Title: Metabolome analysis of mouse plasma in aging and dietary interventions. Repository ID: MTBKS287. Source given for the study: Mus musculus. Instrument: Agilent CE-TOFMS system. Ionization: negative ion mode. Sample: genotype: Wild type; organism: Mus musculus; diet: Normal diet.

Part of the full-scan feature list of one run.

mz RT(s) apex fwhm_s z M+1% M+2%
61.390 1013 1.9e3 6 - - -
60.881 1013 2.8e3 5 - - -
194.989 1013 2.0e3 16 - - -
92.133 1015 9.3e3 13 - - -
58.660 1015 3.9e3 5 - - -
256.049 1015 2.2e3 13 - - -
106.021 1015 1.8e3 54 - - -
120.242 1015 6.1e3 9 - - -
121.227 1015 2.2e3 7 - - -
196.046 1015 2.1e3 13 - - -
118.281 1016 2.0e3 7 - - -
118.964 1016 1.7e3 7 - - -
60.528 1017 3.9e3 7 - - -
120.683 1017 3.3e3 5 - - -
122.980 1017 2.5e3 4 - - -
118.540 1017 1.8e3 6 - - -
92.324 1017 3.0e3 4 - - -
92.191 1018 4.1e3 3 - - -
60.623 1018 3.7e3 7 - - -
120.204 1019 7.4e3 6 - - -
120.434 1019 4.4e3 7 - - -
60.546 1019 3.8e3 5 - - -
118.363 1020 1.9e3 7 - - -
61.742 1020 1.6e3 5 - - -
60.863 1021 2.6e3 7 - - -
94.996 1021 1.7e3 8 - - -
194.984 1021 2.1e3 25 - - -
118.458 1021 2.1e3 5 - - -
60.166 1022 6.7e3 15 - - -
120.409 1022 4.6e3 7 - - -
59.950 1023 7.3e3 8 - - -
118.958 1023 1.8e3 7 - - -
61.683 1023 1.5e3 9 - - -
59.983 1023 1.5e4 13 - - -
92.381 1023 2.4e3 3 - - -
92.481 1023 1.9e3 11 - - -
118.870 1023 1.7e3 6 - - -
92.560 1023 1.6e3 5 - - -
121.727 1023 1.6e3 7 - - -
120.371 1024 4.7e3 7 - - -
120.792 1024 2.9e3 7 - - -
92.162 1025 9.5e3 7 - - -
61.108 1025 2.9e3 4 - - -
118.337 1027 2.1e3 9 - - -
59.779 1027 1.0e4 7 - - -
60.609 1028 3.5e3 12 - - -
60.836 1028 3.0e3 5 - - -
119.516 1029 1.9e4 7 - - -
60.935 1029 2.5e3 8 - - -
58.696 1029 4.3e3 5 - - -
124.035 1029 1.6e3 7 - - -
60.121 1030 8.6e3 6 - - -
232.070 1031 9.1e3 15 - - -
233.069 1031 4.7e3 16 - - -
60.555 1031 3.6e3 5 - - -
61.760 1031 1.5e3 6 - - -
58.919 1031 4.2e3 5 - - -
231.209 1031 2.3e3 15 - - -
118.059 1031 1.8e3 9 - - -
92.537 1031 1.6e3 6 - - -
682.031 1031 1.6e3 7 - - -
60.329 1032 5.2e3 7 - - -
60.401 1032 4.6e3 5 - - -
120.741 1032 3.0e3 5 - - -
118.135 1032 1.9e3 5 - - -
119.479 1033 1.9e4 9 - - -
120.173 1033 7.8e3 13 - - -
61.245 1033 2.2e3 6 - - -
666.025 1033 1.7e3 117 - - -
60.274 1034 5.4e3 6 - - -
94.015 1034 4.0e3 7 - - -
121.502 1034 1.8e3 5 - - -
60.406 1035 4.4e3 7 - - -
61.263 1035 2.2e3 4 - - -
60.184 1035 6.7e3 5 - - -
120.549 1036 3.8e3 5 - - -
61.582 1036 1.5e3 4 - - -
59.896 1037 8.1e3 6 - - -
92.191 1037 4.6e3 7 - - -
144.996 1037 1.9e3 93 - - -
61.418 1037 1.9e3 5 - - -
92.133 1037 9.3e3 11 - - -
61.203 1037 2.3e3 6 - - -
118.255 1037 2.1e3 6 - - -
89.024 1037 1.6e3 16 - - -
61.637 1037 1.6e3 8 - - -
59.983 1038 1.4e4 11 - - -
59.945 1038 7.6e3 5 - - -
58.847 1038 4.1e3 3 - - -
61.450 1039 1.8e3 5 - - -
120.210 1039 7.6e3 6 - - -
119.516 1040 1.8e4 3 - - -
60.117 1040 8.7e3 11 - - -
118.438 1040 2.0e3 4 - - -
60.319 1041 5.3e3 4 - - -
120.588 1041 3.5e3 9 - - -
120.894 1041 2.7e3 8 - - -
120.926 1041 2.5e3 7 - - -
106.025 1041 1.9e3 5 - - -
59.518 1042 1.9e4 6 - - -
122.037 1042 2.8e3 7 - - -
119.988 1043 6.4e3 5 - - -
60.963 1043 2.4e3 7 - - -
682.020 1044 1.7e3 17 - - -
58.722 1045 4.2e3 5 - - -
118.356 1045 2.0e3 5 - - -
59.649 1045 1.5e4 8 - - -
94.016 1045 4.1e3 9 - - -
118.261 1048 2.1e3 7 - - -
60.727 1049 3.3e3 13 - - -
60.749 1049 3.0e3 7 - - -
120.805 1049 2.9e3 5 - - -
59.540 1050 1.9e4 7 - - -
60.994 1050 1.8e4 10 - - -
58.874 1051 4.1e3 8 - - -
94.015 1051 4.1e3 86 - - -
194.984 1051 2.0e3 13 - - -
121.650 1051 1.6e3 5 - - -
59.779 1052 1.1e4 5 - - -
60.184 1052 6.6e3 3 - - -
122.042 1052 2.7e3 11 - - -
61.199 1052 2.5e3 9 - - -
61.436 1052 1.8e3 7 - - -
89.022 1052 1.6e3 8 - - -
59.607 1053 1.7e4 5 - - -
120.447 1053 4.2e3 7 - - -
92.218 1053 3.8e3 5 - - -
92.258 1053 3.4e3 5 - - -
106.021 1053 1.7e3 17 - - -
91.037 1053 3.0e3 7 - - -
118.211 1053 2.1e3 5 - - -
59.562 1054 1.8e4 5 - - -
60.166 1054 6.9e3 30 - - -
61.090 1054 3.3e3 6 - - -
124.035 1054 2.0e3 21 - - -
194.989 1054 1.9e3 6 - - -
118.628 1054 1.7e3 5 - - -
92.191 1055 4.2e3 6 - - -
58.740 1055 4.2e3 5 - - -
58.910 1055 4.1e3 4 - - -
92.437 1055 2.1e3 3 - - -
123.990 1055 1.9e3 11 - - -
106.025 1056 1.9e3 10 - - -
152.063 1056 1.8e3 6 - - -
59.670 1057 1.5e4 5 - - -
58.722 1057 4.4e3 4 - - -
58.642 1057 3.8e3 6 - - -
61.226 1057 2.2e3 5 - - -
60.405 1058 4.6e3 3 - - -
121.637 1058 1.6e3 5 - - -
60.283 1059 5.5e3 3 - - -
61.664 1059 1.7e3 7 - - -
60.998 1060 1.9e4 7 - - -
61.495 1061 1.8e3 5 - - -
60.994 1061 1.8e4 9 - - -
92.162 1061 4.9e3 15 - - -
118.305 1061 2.3e3 4 - - -
118.616 1061 1.8e3 6 - - -
96.974 1061 1.8e3 82 - - -
192.066 1061 1.7e3 15 - - -
59.842 1062 9.2e3 6 - - -
92.268 1063 3.4e3 6 - - -
61.309 1063 2.0e3 5 - - -
106.021 1063 1.6e3 9 - - -
120.645 1064 3.4e3 6 - - -
118.933 1064 1.8e3 15 - - -
120.173 1065 7.6e3 12 - - -
120.281 1065 5.5e3 4 - - -
120.837 1065 2.8e3 7 - - -
62.024 1065 2.5e3 6 - - -
118.831 1065 1.7e3 5 - - -
58.722 1065 4.0e3 4 - - -
134.047 1065 2.2e3 9 - - -
121.778 1065 1.6e3 4 - - -
61.600 1067 1.8e3 9 - - -
58.767 1068 4.3e3 5 - - -
92.147 1069 8.9e3 11 - - -
60.954 1069 2.6e3 9 - - -
118.123 1069 2.0e3 5 - - -
118.692 1069 1.7e3 7 - - -
59.983 1069 1.5e4 7 - - -
92.224 1069 3.7e3 7 - - -
61.199 1069 2.4e3 6 - - -
121.509 1069 1.8e3 9 - - -
118.958 1070 1.7e3 4 - - -
92.403 1071 2.3e3 4 - - -
194.988 1071 1.9e3 3 - - -
118.521 1072 2.0e3 5 - - -
60.148 1073 7.2e3 5 - - -
61.190 1073 2.3e3 7 - - -
59.979 1073 1.4e4 13 - - -
92.369 1073 2.6e3 6 - - -
60.093 1074 1.1e4 33 - - -
58.914 1074 4.0e3 3 - - -
118.160 1074 2.1e3 9 - - -
118.489 1074 1.9e3 11 - - -
121.586 1074 1.7e3 7 - - -
61.472 1074 1.7e3 5 - - -
94.992 1074 1.6e3 17 - - -
60.537 1075 3.8e3 4 - - -
